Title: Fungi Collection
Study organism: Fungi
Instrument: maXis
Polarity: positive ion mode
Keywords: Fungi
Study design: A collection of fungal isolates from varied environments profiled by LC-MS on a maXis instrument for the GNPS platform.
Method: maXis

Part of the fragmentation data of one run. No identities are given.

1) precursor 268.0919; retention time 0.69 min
strong (>30%): 136.0571
medium (5-30%): 268.0915 248.0877 137.0623 120.0364
weak (<5%): 266.0862 239.0420 191.0930 189.1077 158.9866 158.0207 143.1135 119.0301 98.9729

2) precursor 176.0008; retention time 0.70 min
strong (>30%): 145.9999 136.9942 116.0006 106.9945 100.9985 97.9896
medium (5-30%): 158.0833 146.9989 137.9938 136.9527 130.0925 125.0044 116.9979 90.9866

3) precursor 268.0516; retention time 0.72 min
strong (>30%): 136.0356
medium (5-30%): 268.0497 137.0340
weak (<5%): 250.9485 237.0359 230.0063 191.0654 189.0793 163.9939 151.0438 150.0426 110.0497 109.0251 98.9659

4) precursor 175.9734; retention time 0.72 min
strong (>30%): 145.9769 136.9747 115.9818 106.9772 100.9830 97.9750
medium (5-30%): 158.0535 146.9760 137.9718 124.9859 116.9839 109.9816 107.9753 98.9706

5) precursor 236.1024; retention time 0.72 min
strong (>30%): 236.0987
medium (5-30%): 234.0329 218.0534 178.0564 158.0594 157.0390 156.0405 146.0338 139.0342 127.0446 120.0520 116.0267

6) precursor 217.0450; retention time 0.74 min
strong (>30%): 145.9660 137.9607 136.9636 115.9738 106.9701
medium (5-30%): 217.0443 175.9595 146.9655 139.9712 124.9787 116.9716 108.9631 99.9594 97.9683

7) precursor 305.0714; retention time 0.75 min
strong (>30%): 305.0750
medium (5-30%): 303.0605 257.0622 245.8651 238.9943 229.9796 226.0134 199.9820 189.0002 155.9920 152.9068 151.0239 150.9043 148.0205

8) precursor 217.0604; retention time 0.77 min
strong (>30%): 217.0627 146.9737 145.9776 136.9730 115.9822 106.9768
medium (5-30%): 176.9691 175.9740 139.9841 138.9668 137.9692 124.9854 108.9727 97.9748

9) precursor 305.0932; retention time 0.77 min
strong (>30%): 305.0937
medium (5-30%): 303.1006 228.0491 226.0968 225.0313 212.0512 174.0035 156.0371 152.9116 149.9208 144.0580 114.0729 110.0490 102.0410

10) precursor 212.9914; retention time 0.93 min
strong (>30%): 176.0085 146.0072 137.0010 116.0048
medium (5-30%): 147.0065 125.0095 106.9988 97.9944
weak (<5%): 177.0061 175.0373 137.9980 137.0317 134.9748 134.0474

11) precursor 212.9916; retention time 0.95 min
strong (>30%): 176.0083 146.0068 137.0012 116.0052 107.0001 97.9962
medium (5-30%): 177.0078 147.0049 125.0120 117.0042 108.9955 107.9981
weak (<5%): 138.9956 136.9137

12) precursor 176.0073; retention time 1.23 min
strong (>30%): 146.0053 137.0005 116.0057 107.0000 97.9940
medium (5-30%): 148.0017 147.0052 137.9988 125.0117 117.0008 108.9903 107.9989 101.0068 98.9958

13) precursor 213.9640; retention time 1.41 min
strong (>30%): 176.0083 146.0077 137.0009 116.0051
medium (5-30%): 147.0049 138.0029 125.0090 117.0058 108.9958 107.9975 106.9993 99.9884 97.9923
weak (<5%): 177.0096

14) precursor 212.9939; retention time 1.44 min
strong (>30%): 176.0084 146.0080 136.9996 116.0061 107.0018 97.9945
medium (5-30%): 147.0027 137.9981 125.0020 116.9975 108.9955 98.9803
weak (<5%): 177.0031 145.9743

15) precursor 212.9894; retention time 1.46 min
strong (>30%): 146.0063 136.9999 116.0054 106.9991
medium (5-30%): 177.0025 176.0057 155.0196 137.9970 97.9947
weak (<5%): 134.9769 125.0109 108.0010

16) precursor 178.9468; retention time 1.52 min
strong (>30%): 140.0102 101.0031
medium (5-30%): 147.0058 141.0060 137.9951 136.9967 117.9982 117.0027 116.0037 110.0081 107.9966 107.0013 98.9929 97.9934

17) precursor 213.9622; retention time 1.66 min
strong (>30%): 146.0062 136.9996 116.0062 106.9985
medium (5-30%): 178.0052 176.9993 176.0072 147.0072 138.0002 125.0107 117.0031 108.9917 107.9983 97.9940

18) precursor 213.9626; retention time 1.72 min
strong (>30%): 176.0083 146.0071 137.0005 116.0049 106.9993
medium (5-30%): 177.0074 147.0036 137.9969 125.0103 108.9981 107.9979 97.9946 89.9811
weak (<5%): 90.9856

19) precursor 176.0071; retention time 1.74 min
strong (>30%): 146.0060 137.0011 116.0054 106.9990 97.9929
medium (5-30%): 147.0023 137.9965 129.9863 125.0093 117.0037 98.9916
weak (<5%): 148.0042 107.9945 100.9955

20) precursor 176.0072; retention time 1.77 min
strong (>30%): 146.0062 137.0000 116.0043 106.9991 97.9950
medium (5-30%): 147.0035 137.9988 125.0128 117.0017 110.0128 108.9930 107.9967 101.0015 90.9855

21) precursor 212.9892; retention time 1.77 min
strong (>30%): 176.0085 146.0066 136.9990 116.0048
medium (5-30%): 155.0105 147.0043 125.0102 107.0001 99.9867 97.9945
weak (<5%): 137.9967 137.0509 98.9828 89.9775

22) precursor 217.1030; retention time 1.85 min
strong (>30%): 146.0055 137.9949 136.9993 116.0042 106.9994 97.9956
medium (5-30%): 217.1067 176.0081 147.9992 146.9975 140.0103 125.0027 99.9836 98.9876

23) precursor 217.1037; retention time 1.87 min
strong (>30%): 146.0056 137.9978 137.0010 116.0041 107.0013 97.9955
medium (5-30%): 176.0083 159.0085 158.9526 147.0067 140.0130 138.9927 117.0022 108.9962

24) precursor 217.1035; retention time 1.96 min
strong (>30%): 146.0058 137.0005 116.0037
medium (5-30%): 217.1033 176.0065 147.9984 147.0043 139.0025 137.9983 107.9967 106.9996 98.9896 97.9942 90.9749

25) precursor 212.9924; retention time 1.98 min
strong (>30%): 176.0038 146.0062 136.9982 116.0043 106.9989
medium (5-30%): 147.0034 146.1131 137.9973 137.0470 125.0102 116.9949 107.9930 97.9905

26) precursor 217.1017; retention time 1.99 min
strong (>30%): 146.0061 137.0011 116.0029
medium (5-30%): 176.0080 159.0093 147.0006 140.0056 139.0014 138.0003 129.9771 118.0047 117.0020 106.9982 97.9933

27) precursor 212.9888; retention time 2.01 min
strong (>30%): 176.0085 146.0058 136.9993 116.0068
medium (5-30%): 106.9983 97.9949
weak (<5%): 177.0042 146.9992 137.0481 125.0079 107.9988

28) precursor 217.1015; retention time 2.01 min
strong (>30%): 146.0071 137.0000
medium (5-30%): 177.0062 176.0063 147.0049 137.9972 125.0069 117.0014 116.0047 107.9954 106.9969 99.9898 98.9914 97.9940

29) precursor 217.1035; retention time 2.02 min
strong (>30%): 176.0033 146.0067 137.0021 116.0046 97.9964
medium (5-30%): 148.0044 147.0051 140.0079 137.9989 125.0152 117.0025 106.9962 98.9891 90.9852

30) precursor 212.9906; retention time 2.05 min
strong (>30%): 146.0068 137.0009 106.9996 97.9925
medium (5-30%): 176.0089 147.0046 138.0002 125.0108 116.0038 108.9969 46.9769
weak (<5%): 137.0761

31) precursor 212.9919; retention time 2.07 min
strong (>30%): 176.0075 146.0061 136.9997 116.0062 97.9954
medium (5-30%): 175.9698 154.0219 147.0095 137.9932 137.0360 125.0061 106.9998 98.9854 90.9845

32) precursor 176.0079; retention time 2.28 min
strong (>30%): 146.0071 137.0000 116.0050 106.9998 97.9943
medium (5-30%): 148.0002 147.0059 140.0126 138.0012 125.0100 117.0044 108.9952 107.9958 98.9896

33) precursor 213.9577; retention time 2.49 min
strong (>30%): 176.0055 146.0064 136.9995 116.0046 106.9993 97.9957
medium (5-30%): 148.0050 147.0036 137.9962 125.0155 116.9993 108.9898 107.9876 90.9847

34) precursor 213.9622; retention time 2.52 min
strong (>30%): 176.0066 147.0025 146.0060 136.9987 116.0028 106.9973
medium (5-30%): 177.0045 137.9975 126.0085 125.0053 108.0010 99.9901 98.9911 97.9946

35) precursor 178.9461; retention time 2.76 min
strong (>30%): 117.0019 101.0040
medium (5-30%): 147.9970 147.0061 141.0123 140.0081 138.9965 137.9977 137.0003 116.0053 108.9953 107.9941 106.9953 97.9963

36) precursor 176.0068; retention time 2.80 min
strong (>30%): 146.0054 136.9998 116.0048 107.0008 97.9934
medium (5-30%): 156.9527 147.0051 137.9971 125.0112 117.0056 107.9968 100.9979 99.9896
weak (<5%): 118.0031

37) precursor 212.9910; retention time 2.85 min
strong (>30%): 176.0087 146.0077 136.9997 116.0029
medium (5-30%): 134.0342 125.0072 117.9960 117.0057 106.9987 97.9911 90.9799

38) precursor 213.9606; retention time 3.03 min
strong (>30%): 146.0074 136.9998 116.0048 106.9987
medium (5-30%): 177.0035 176.0101 147.0027 137.9986 125.0064 117.0006 107.9971 99.9813 98.9908 97.9924

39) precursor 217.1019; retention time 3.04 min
strong (>30%): 146.0057 137.0009
medium (5-30%): 217.1037 176.0093 159.0033 147.0036 140.0104 137.9974 125.0080 116.0048 110.9521 106.9985 98.9949 97.9944

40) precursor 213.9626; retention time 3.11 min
strong (>30%): 176.0086 146.0078 137.0014 116.0049 106.9993 97.9965
medium (5-30%): 176.9980 154.9992 147.0048 137.9970 125.0139 117.0040 108.9833 107.9979

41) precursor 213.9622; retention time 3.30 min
strong (>30%): 176.0084 146.0060 136.9991 116.0033 106.9979
medium (5-30%): 177.0019 147.0038 137.9998 125.0101 116.9999 107.9953 99.9862 97.9965 90.9826

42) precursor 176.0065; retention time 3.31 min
strong (>30%): 146.0075 137.0005 117.0031 116.0048 106.9996 97.9946
medium (5-30%): 147.0051 137.9981 134.9744 125.0099 108.9933 107.9994 101.0033 98.9897

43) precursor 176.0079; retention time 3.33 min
strong (>30%): 146.0072 136.9993 116.0041 106.9998 97.9950
medium (5-30%): 147.0014 140.0038 138.0016 125.0102 117.0065 108.9970 107.9973 99.9859 98.9882

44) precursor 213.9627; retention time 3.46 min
strong (>30%): 176.0113 146.0072 137.0028 116.0062 106.9997
medium (5-30%): 176.9966 145.9784 137.0494 125.0105 118.9495 117.0036 98.9888 97.9904

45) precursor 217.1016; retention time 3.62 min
strong (>30%): 176.0107 146.0074 136.9971 116.0042
medium (5-30%): 177.0137 159.0017 147.0048 140.9907 140.0126 137.9993 125.0171 106.9965 101.9813 97.9933

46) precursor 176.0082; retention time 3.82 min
strong (>30%): 146.0065 137.0003 116.0057 106.9990 97.9944
medium (5-30%): 148.0004 147.0068 137.9974 125.0114 117.9999 117.0008 109.0016 107.9985 99.9900

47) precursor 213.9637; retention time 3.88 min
strong (>30%): 176.0066 146.0078 136.9991 116.0054 106.9987
medium (5-30%): 177.0042 146.9997 143.1422 139.0038 137.9962 125.0164 117.0007 107.9906 97.9945

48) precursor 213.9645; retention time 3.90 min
strong (>30%): 146.0073 137.0008 116.0049 106.9992
medium (5-30%): 177.0056 176.0078 147.0018 146.1596 137.9926 125.0089 117.0045 108.9990 107.9847 97.9937

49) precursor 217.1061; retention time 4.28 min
strong (>30%): 176.0094 146.0056 136.9994 116.0073 97.9950
medium (5-30%): 177.0030 155.0141 147.0033 140.0048 137.9923 125.0145 108.9938 107.0004 98.9835

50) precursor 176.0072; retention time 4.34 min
strong (>30%): 146.0070 136.9995 116.0046 106.9998 97.9933
medium (5-30%): 147.0069 138.9954 137.9944 125.0101 117.0038 107.9970 98.9887 90.9856
weak (<5%): 117.9999

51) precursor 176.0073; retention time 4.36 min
strong (>30%): 146.0074 137.0008 116.0049 106.9989 97.9939
medium (5-30%): 147.0050 138.0016 125.0099 117.0001 108.9966 107.9963 98.9959
weak (<5%): 110.0087 99.9867

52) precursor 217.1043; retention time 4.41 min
strong (>30%): 147.0058 146.0069 137.0018 116.0053 106.9993
medium (5-30%): 176.0095 159.0077 139.9898 138.9997 138.0003 117.0071 107.9986 99.9897 97.9908

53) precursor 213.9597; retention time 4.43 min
strong (>30%): 147.0012 146.0070 137.0006 116.0051 97.9943
medium (5-30%): 177.0124 176.0073 137.9978 125.0113 117.0016 107.9967 106.9998 99.9906 98.9862

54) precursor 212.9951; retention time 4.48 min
strong (>30%): 146.0070 136.9998 116.0057 106.9977
medium (5-30%): 176.9925 176.0078 163.0346 137.9937 136.9205 125.0144 117.0033 97.9947

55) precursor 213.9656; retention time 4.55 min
strong (>30%): 146.0056 137.0004 116.0046 106.9991
medium (5-30%): 176.0071 152.9914 147.0042 137.9988 126.0104 125.0105 116.9983 108.9960 107.9939 97.9940

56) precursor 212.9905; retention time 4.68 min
strong (>30%): 146.0054 137.0013
medium (5-30%): 177.0094 176.0068 116.0027 106.9995 97.9947
weak (<5%): 155.0108 125.0082 108.9912

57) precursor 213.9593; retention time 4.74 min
strong (>30%): 176.0080 146.0072 136.9990 116.0057 106.9977
medium (5-30%): 177.0118 147.0058 138.0031 125.0122 117.0016 108.9988 107.9909 102.9438 97.9937

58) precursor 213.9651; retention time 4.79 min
strong (>30%): 146.0077 137.0014 116.0039
medium (5-30%): 177.0067 176.0073 137.9937 117.0078 107.9904 106.9985 106.8670 97.9929
weak (<5%): 155.0055 147.0042 125.0113

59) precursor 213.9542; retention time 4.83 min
strong (>30%): 176.0088 146.0061 137.0001 116.0045 106.9991 97.9937
medium (5-30%): 177.0021 147.0033 137.9943 125.0106 117.0036 107.9969 98.9850 89.9790

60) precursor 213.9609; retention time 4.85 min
strong (>30%): 176.0074 146.0082 137.0003 116.0054 107.0004 97.9942
medium (5-30%): 176.9995 147.0050 137.9966 125.0064 117.0052 107.9937 98.9931 90.9846

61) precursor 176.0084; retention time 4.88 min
strong (>30%): 146.0056 137.0008 116.0053 106.9995 97.9938
medium (5-30%): 147.9939 147.0035 138.0014 125.0117 117.9969 117.0037 108.9899 107.9970 90.9854

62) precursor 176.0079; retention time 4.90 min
strong (>30%): 146.0063 137.0010 116.0052 106.9992 97.9946
medium (5-30%): 147.0036 137.9968 125.0101 118.0008 117.0048 107.9947 100.9981 98.9885
weak (<5%): 99.9889

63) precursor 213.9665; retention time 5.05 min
strong (>30%): 146.0076 137.0006 116.0037 106.9995
medium (5-30%): 177.0116 176.0098 147.0046 137.9957 125.0133 108.0003 97.9958
weak (<5%): 99.9902 98.9837

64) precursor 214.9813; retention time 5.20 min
strong (>30%): 146.0061 136.9993 116.0050 106.9989 97.9928
medium (5-30%): 177.0082 176.0070 155.0142 147.0077 125.0001 117.0033 109.0010 108.0023 99.9940

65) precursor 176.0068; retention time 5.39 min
strong (>30%): 146.0062 116.0055 106.9989
medium (5-30%): 147.0054 137.9977 137.0000 125.0119 117.0043 108.9879 107.9952 97.9943 90.9878 89.9812
weak (<5%): 138.9916

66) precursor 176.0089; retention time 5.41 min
strong (>30%): 146.0071 137.0014 116.0058 106.9989 97.9955
medium (5-30%): 147.0041 137.9964 125.0130 117.0024 107.9977 98.9954
weak (<5%): 126.0132 118.0028 108.9937

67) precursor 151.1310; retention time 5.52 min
strong (>30%): 151.1331 135.1016 134.0984
medium (5-30%): 139.0156 138.0131 136.1082 120.0791

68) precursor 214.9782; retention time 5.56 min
strong (>30%): 176.0078 146.0047 137.0010 116.0044 106.9984
medium (5-30%): 176.9996 147.0004 145.9732 137.9997 125.0088 117.9978 107.9996 97.9945 90.9853

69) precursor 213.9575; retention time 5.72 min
strong (>30%): 146.0074 137.0017 116.0070
medium (5-30%): 177.0068 176.0070 147.0027 137.9938 125.0067 117.0058 107.9950 106.9996 99.9848 97.9951

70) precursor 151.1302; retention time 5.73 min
strong (>30%): 151.1336 135.1039 134.0911
medium (5-30%): 148.1166 120.0809 90.0062

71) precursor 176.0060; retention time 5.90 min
strong (>30%): 146.0057 137.0006 116.0053 107.0002 97.9954
medium (5-30%): 147.0030 137.9987 125.0128 117.0040 108.9958 107.9953 101.0038 98.9908 89.9806

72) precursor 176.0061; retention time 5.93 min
strong (>30%): 146.0077 136.9995 116.0044 106.9992 97.9949
medium (5-30%): 147.0061 138.9983 137.9989 125.0133 117.0019 108.9974 107.9960 90.9861
weak (<5%): 155.0138

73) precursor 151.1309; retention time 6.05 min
strong (>30%): 135.1043 134.0983 120.0841
medium (5-30%): 151.1322 139.0091 138.0152 136.0989 134.0712

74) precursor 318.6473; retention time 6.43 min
strong (>30%): 240.9857 180.9835 162.9739
medium (5-30%): 259.0031 242.9911 241.9898 198.9922 181.9801 164.9761 163.9746
weak (<5%): 134.9843

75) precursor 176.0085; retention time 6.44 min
strong (>30%): 146.0073 137.0008 116.0050 106.9997 97.9948
medium (5-30%): 147.9992 147.0095 137.9994 125.0099 118.0033 117.0029 108.9902 107.9958 98.9907

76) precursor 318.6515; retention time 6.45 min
strong (>30%): 240.9864 180.9822 162.9732
medium (5-30%): 258.9886 241.9959 199.9824 182.9839 181.9946 164.9628 163.9718

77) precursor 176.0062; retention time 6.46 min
strong (>30%): 146.0065 136.9999 116.0054 106.9990 97.9940
medium (5-30%): 147.0028 140.0145 138.9983 137.9972 125.0122 118.0015 116.9995 108.9964 107.9962

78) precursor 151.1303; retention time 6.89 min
strong (>30%): 135.1045 134.0965
medium (5-30%): 151.1297 136.1099 132.0006 120.0802 108.0124 106.0682

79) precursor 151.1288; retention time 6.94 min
strong (>30%): 135.1031 134.0949
medium (5-30%): 151.1320 139.0123 138.0128 137.1036 136.1097 129.0207 121.0861 120.0774 109.0182 108.0668 108.0169

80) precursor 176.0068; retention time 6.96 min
strong (>30%): 146.0047 137.0000 116.0056 106.9988 97.9942
medium (5-30%): 147.0063 137.9992 126.0074 125.0088 118.0023 117.0025 108.9933 107.9964 99.9867

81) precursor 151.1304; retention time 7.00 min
strong (>30%): 135.1028
medium (5-30%): 151.1298 139.0069 136.0985 134.0933 130.0191 122.0964 120.0786

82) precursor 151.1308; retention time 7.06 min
strong (>30%): 135.1031 134.0985
medium (5-30%): 151.1320 148.1133 138.0213 136.1066 122.0924 121.0812 120.0824

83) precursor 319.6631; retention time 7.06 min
strong (>30%): 240.9878 162.9736
medium (5-30%): 258.9836 243.9896 243.1193 242.9906 242.0001 183.9929 181.9915 180.9878 164.9668 163.9741

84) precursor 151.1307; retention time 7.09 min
strong (>30%): 135.1030 134.0945
medium (5-30%): 151.1317 136.1042 120.0822 108.0163 100.0074 99.0093 63.8953

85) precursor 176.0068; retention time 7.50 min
strong (>30%): 146.0033 136.9988 116.0056 106.9990 97.9937
medium (5-30%): 147.0044 138.0007 125.0070 117.0038 108.9900 107.9974 99.9978 99.9827 98.9901

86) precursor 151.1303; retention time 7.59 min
strong (>30%): 135.1027 134.0940
medium (5-30%): 151.1309 138.0183 137.1110 136.1049 132.0815 122.0896 120.0786
weak (<5%): 117.0601 108.0818 94.0630

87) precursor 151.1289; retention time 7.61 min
strong (>30%): 135.1034 134.0953
medium (5-30%): 151.1294 148.1113 136.1056 120.0815 117.0676 108.0196
weak (<5%): 133.0860 122.0881 121.0853 110.0065 107.0717 105.0485

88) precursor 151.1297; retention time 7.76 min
strong (>30%): 135.1046 134.0959
medium (5-30%): 151.1295 149.1252 136.1070 120.0776 108.0783 105.0601
weak (<5%): 148.1147 138.0198 129.0163 107.0814 106.0598

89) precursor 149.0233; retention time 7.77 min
strong (>30%): 135.1039 134.0971
medium (5-30%): 149.0239 136.1092 123.9660 120.0829 107.0765
weak (<5%): 133.9680 133.0946 133.0772 132.0718 122.0983 116.9882 92.0542

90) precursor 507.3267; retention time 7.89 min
strong (>30%): 507.3258
medium (5-30%): 505.3625 422.2277 421.2197
weak (<5%): 431.1025 260.1220 127.0394

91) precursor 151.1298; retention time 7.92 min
strong (>30%): 151.1319 135.1047 134.0973
medium (5-30%): 136.1048 132.0827 120.0821 108.0223 93.0673 90.0086
weak (<5%): 138.0099 121.0859 106.0701 94.0616
